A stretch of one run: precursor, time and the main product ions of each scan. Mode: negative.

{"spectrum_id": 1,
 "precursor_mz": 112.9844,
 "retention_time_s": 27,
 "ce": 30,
 "MZ": [85.0284,88.6528],
 "y": [100,21]}

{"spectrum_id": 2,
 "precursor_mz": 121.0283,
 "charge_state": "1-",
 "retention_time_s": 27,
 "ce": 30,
 "MZ": [93.0334,94.0284,108.0206,121.0284],
 "y": [17,1,1,100]}

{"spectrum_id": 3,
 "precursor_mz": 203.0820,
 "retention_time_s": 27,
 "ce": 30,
 "MZ": [72.0078,74.0234,116.0494,118.0401,121.0282,130.0650,134.0352,135.0302,142.0655,159.0917,160.8913,160.9764,161.0466,174.9910,186.0555,203.0821],
 "y": [14,24,78,3,7,1,2,2,21,24,1,2,2,5,3,100]}

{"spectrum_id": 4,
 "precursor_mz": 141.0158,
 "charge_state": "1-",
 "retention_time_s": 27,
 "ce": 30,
 "MZ": [75.0997,83.0502,83.0706,83.1064,87.0658,91.0971,101.0401,108.9228,109.8750,113.0325,114.8994,115.1414,119.1222,121.0462,124.0216,129.9564,132.0517],
 "y": [72,97,72,75,80,82,83,100,87,78,83,71,81,82,79,88,80]}

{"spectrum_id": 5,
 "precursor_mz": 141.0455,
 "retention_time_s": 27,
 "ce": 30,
 "MZ": [83.3812,102.5815,121.8773,137.2117],
 "y": [94,100,95,97]}

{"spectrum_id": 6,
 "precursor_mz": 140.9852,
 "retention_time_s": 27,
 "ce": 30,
 "MZ": [78.7669,79.4638,80.5081,114.0084],
 "y": [75,90,72,100]}

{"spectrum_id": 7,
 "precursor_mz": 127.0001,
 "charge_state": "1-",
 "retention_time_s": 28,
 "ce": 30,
 "MZ": [72.8532,74.6178,99.8111],
 "y": [86,85,100]}

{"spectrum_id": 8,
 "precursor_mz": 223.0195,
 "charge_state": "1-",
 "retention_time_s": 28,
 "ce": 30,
 "MZ": [141.0158],
 "y": [100]}

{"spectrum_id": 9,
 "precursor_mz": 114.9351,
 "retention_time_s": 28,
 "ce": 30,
 "MZ": [101.9151,114.9351],
 "y": [1,100]}

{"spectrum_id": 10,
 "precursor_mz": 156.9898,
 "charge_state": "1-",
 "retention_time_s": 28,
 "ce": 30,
 "MZ": [89.0231,91.0291,98.9377,113.0960,113.9249,114.9331,116.0239,130.0401],
 "y": [100,4,28,5,61,6,8,16]}

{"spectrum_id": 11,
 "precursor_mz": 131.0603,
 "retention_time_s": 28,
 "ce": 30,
 "MZ": [115.9193,131.0604],
 "y": [1,100]}

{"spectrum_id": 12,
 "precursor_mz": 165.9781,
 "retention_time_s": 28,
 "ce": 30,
 "MZ": [98.0235,108.0447,134.0059,138.0550,165.9782],
 "y": [1,1,6,2,100]}

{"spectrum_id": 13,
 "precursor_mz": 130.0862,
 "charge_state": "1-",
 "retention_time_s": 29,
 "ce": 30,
 "MZ": [76.4018,89.0132,96.7790,130.0862],
 "y": [3,5,3,100]}

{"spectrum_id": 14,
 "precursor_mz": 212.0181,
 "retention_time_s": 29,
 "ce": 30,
 "MZ": [92.0493,134.0272,136.0426,141.0005,146.0964,148.1121,156.0116],
 "y": [29,6,20,31,46,100,22]}

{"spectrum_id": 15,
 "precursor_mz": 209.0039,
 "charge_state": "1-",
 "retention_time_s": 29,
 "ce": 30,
 "MZ": [91.0461,127.0002,141.0156,162.8695,179.0277],
 "y": [3,100,26,3,3]}

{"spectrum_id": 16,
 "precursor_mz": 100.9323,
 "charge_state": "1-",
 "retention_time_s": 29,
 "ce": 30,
 "MZ": [71.6688,87.6165,100.9323],
 "y": [3,3,100]}

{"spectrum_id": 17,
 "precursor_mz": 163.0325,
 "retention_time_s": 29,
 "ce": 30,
 "MZ": [103.0333,122.8802,131.0611,137.1820,163.0326],
 "y": [2,2,2,2,100]}

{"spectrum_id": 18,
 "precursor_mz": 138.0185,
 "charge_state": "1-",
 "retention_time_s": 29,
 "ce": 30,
 "MZ": [108.0204,120.0189,122.3158,138.0185],
 "y": [42,2,2,100]}

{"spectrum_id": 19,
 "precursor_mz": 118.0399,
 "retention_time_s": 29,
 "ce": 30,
 "MZ": [74.0238,77.0140,91.0291,118.0402],
 "y": [8,7,42,100]}

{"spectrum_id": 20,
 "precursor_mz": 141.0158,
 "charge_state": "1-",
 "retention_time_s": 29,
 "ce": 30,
 "MZ": [72.0224,85.9444,135.0175,135.0275],
 "y": [87,93,100,97]}

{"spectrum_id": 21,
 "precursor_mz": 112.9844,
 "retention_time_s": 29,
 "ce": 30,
 "MZ": [77.8868,82.0879,83.8995,99.0123],
 "y": [91,100,90,96]}

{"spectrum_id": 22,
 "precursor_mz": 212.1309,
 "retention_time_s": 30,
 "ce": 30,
 "MZ": [92.0493,134.0268,136.0428,141.0004,146.0966,148.1122,156.0114],
 "y": [26,6,18,29,42,100,15]}

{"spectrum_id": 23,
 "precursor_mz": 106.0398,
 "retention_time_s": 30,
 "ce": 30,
 "MZ": [88.8584,106.0398],
 "y": [3,100]}

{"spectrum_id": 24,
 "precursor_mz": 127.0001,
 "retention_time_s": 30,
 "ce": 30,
 "MZ": [94.5258,106.3045,111.0158],
 "y": [72,73,100]}

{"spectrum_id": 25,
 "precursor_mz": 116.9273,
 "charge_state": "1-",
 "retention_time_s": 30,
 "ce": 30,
 "MZ": [90.0081,99.9245,116.9269],
 "y": [7,24,100]}

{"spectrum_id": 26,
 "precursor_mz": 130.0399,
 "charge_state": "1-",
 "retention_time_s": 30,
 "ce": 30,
 "MZ": [89.0133,91.9279,130.0401],
 "y": [39,9,100]}

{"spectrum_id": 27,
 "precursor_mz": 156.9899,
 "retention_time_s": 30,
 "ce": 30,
 "MZ": [75.0074,89.0130,89.0230,91.0294,93.0532,98.9378,112.9534,113.0960,113.9251,114.9324,116.0240,130.0399],
 "y": [6,9,30,6,7,29,5,6,100,5,19,31]}

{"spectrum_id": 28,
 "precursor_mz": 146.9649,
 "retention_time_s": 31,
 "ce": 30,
 "MZ": [91.0527,95.7426,112.8480],
 "y": [100,86,88]}

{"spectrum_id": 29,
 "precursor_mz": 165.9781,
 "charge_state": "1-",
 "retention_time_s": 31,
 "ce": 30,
 "MZ": [134.0059,165.9782],
 "y": [5,100]}

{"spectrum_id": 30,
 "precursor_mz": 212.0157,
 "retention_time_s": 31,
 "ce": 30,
 "MZ": [92.0493,134.0271,136.0428,141.0006,146.0965,148.1122,156.0113],
 "y": [29,5,22,29,45,100,18]}

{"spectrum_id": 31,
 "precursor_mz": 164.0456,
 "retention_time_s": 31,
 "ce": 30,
 "MZ": [72.0077,91.0291,107.0241,122.0349,147.0441,164.0457],
 "y": [2,2,3,100,15,47]}

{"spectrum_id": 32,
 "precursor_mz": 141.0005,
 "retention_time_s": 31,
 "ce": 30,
 "MZ": [79.5860,82.9506,88.9855,137.6180],
 "y": [95,93,100,93]}

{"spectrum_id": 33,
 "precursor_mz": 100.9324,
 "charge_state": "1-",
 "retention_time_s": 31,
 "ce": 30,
 "MZ": [90.8874,100.9324],
 "y": [2,100]}

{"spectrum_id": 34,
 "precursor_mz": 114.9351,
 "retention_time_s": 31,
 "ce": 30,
 "MZ": [96.7062,97.9301,99.1897,113.2595,114.9349],
 "y": [2,3,2,2,100]}

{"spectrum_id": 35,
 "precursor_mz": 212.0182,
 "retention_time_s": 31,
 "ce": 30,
 "MZ": [92.0493,136.0426,141.0006,146.0964,148.1122,156.0114],
 "y": [27,22,32,45,100,22]}

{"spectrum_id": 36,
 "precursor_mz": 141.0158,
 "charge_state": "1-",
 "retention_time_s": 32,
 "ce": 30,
 "MZ": [75.8624,107.5931,107.6220,132.8049,136.5325],
 "y": [89,82,79,100,69]}

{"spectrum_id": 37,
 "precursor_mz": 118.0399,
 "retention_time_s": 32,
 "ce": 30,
 "MZ": [71.9750,91.0290,100.9246,111.8723,118.0397],
 "y": [7,58,53,9,100]}

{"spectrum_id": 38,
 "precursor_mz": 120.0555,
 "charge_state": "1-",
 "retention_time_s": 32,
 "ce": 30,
 "MZ": [79.0287,80.0621,117.1329,120.0554],
 "y": [6,5,5,100]}

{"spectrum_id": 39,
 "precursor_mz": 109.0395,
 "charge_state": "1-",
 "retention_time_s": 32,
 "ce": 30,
 "MZ": [75.1249,82.0285,82.9013,109.0400],
 "y": [11,18,13,100]}

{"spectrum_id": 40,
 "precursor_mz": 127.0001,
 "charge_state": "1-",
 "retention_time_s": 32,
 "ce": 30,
 "MZ": [70.2711],
 "y": [100]}

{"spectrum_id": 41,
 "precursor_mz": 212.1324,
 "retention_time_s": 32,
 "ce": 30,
 "MZ": [92.0492,136.0428,141.0005,146.0965,148.1122,156.0116],
 "y": [26,19,32,47,100,23]}

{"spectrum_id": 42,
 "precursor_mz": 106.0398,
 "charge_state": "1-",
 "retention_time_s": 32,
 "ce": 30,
 "MZ": [76.0344,78.9014,84.9915,85.9118,95.8765,98.9269,102.1265,106.0399],
 "y": [2,2,2,2,2,2,2,100]}

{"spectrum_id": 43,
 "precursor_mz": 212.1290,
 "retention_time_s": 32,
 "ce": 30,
 "MZ": [92.0493,136.0427,141.0004,146.0964,148.1122,156.0113],
 "y": [31,24,31,48,100,21]}

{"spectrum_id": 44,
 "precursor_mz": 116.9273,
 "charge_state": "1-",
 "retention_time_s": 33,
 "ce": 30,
 "MZ": [90.0086,99.9246,116.9271],
 "y": [1,21,100]}

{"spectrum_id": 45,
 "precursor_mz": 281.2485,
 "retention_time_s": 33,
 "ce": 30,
 "MZ": [116.9709,213.9353,224.0943,240.2274,281.2486],
 "y": [1,4,4,1,100]}

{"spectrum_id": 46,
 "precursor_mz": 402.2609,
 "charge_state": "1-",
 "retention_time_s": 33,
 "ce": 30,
 "MZ": [108.9195,121.0597,121.1309,246.8096,306.2796],
 "y": [85,99,89,100,92]}

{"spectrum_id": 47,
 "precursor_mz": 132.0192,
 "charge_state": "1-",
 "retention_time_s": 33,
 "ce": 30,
 "MZ": [77.0133,83.0754,91.0289,132.0189],
 "y": [61,21,100,24]}

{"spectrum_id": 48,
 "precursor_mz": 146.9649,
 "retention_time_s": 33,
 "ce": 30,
 "MZ": [92.3166,117.0332,136.2278],
 "y": [87,89,100]}

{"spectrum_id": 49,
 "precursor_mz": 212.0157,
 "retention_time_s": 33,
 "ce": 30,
 "MZ": [92.0493,136.0425,141.0004,146.0965,148.1121,156.0114],
 "y": [33,20,32,48,100,22]}

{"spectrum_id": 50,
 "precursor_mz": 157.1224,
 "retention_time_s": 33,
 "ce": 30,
 "MZ": [75.0075,89.0132,89.0231,91.0288,98.9380,113.9250,114.9330,115.9192,116.0237,130.0401,139.9439,157.1225],
 "y": [1,1,1,1,3,13,1,1,1,3,1,100]}

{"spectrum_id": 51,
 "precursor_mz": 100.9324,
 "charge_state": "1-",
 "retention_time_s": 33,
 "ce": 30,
 "MZ": [72.4094,100.9322],
 "y": [3,100]}

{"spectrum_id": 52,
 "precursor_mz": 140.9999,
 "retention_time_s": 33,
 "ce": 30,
 "MZ": [77.7899,94.4787,97.4467,124.2579,139.4936],
 "y": [99,82,92,100,85]}

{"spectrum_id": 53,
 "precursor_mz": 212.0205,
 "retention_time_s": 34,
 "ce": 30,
 "MZ": [92.0493,136.0427,141.0005,146.0965,148.1122,156.0117],
 "y": [29,22,30,49,100,20]}

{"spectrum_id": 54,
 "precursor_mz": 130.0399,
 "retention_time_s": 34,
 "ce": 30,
 "MZ": [81.8687,89.0131,130.0401],
 "y": [13,28,100]}

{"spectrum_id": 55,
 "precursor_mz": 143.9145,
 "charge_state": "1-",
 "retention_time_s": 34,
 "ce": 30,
 "MZ": [85.0786,99.9246,143.9146],
 "y": [3,100,13]}

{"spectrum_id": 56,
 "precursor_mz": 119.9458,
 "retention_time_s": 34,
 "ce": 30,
 "MZ": [94.5812],
 "y": [100]}

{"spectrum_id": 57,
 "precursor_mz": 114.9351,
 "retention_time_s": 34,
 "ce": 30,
 "MZ": [93.0647,97.9301,105.9034,114.9347],
 "y": [2,3,2,100]}

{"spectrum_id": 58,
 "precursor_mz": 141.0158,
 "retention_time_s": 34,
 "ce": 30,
 "MZ": [74.2295,74.8123,106.1500,109.7627,110.2773],
 "y": [89,89,97,100,96]}

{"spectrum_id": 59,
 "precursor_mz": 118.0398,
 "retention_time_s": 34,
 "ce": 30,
 "MZ": [91.0289,100.9248,118.0399],
 "y": [53,66,100]}

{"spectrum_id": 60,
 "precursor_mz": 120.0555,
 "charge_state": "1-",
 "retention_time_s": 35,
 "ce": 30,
 "MZ": [73.9180,92.5282,120.0556],
 "y": [5,5,100]}

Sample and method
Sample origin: Homo sapiens
MS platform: Thermo Q Exactive HF hybrid Orbitrap
Study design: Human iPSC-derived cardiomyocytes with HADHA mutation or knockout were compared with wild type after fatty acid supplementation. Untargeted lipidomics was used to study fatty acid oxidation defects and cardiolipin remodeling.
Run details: treatment: fatty acid supplementation; genotype: HADHA mutant; material: iPSC-derived cardiomyocytes; time: 6 days; mass range: lowmz; method: reversed phase C18, negative mode
Dataset: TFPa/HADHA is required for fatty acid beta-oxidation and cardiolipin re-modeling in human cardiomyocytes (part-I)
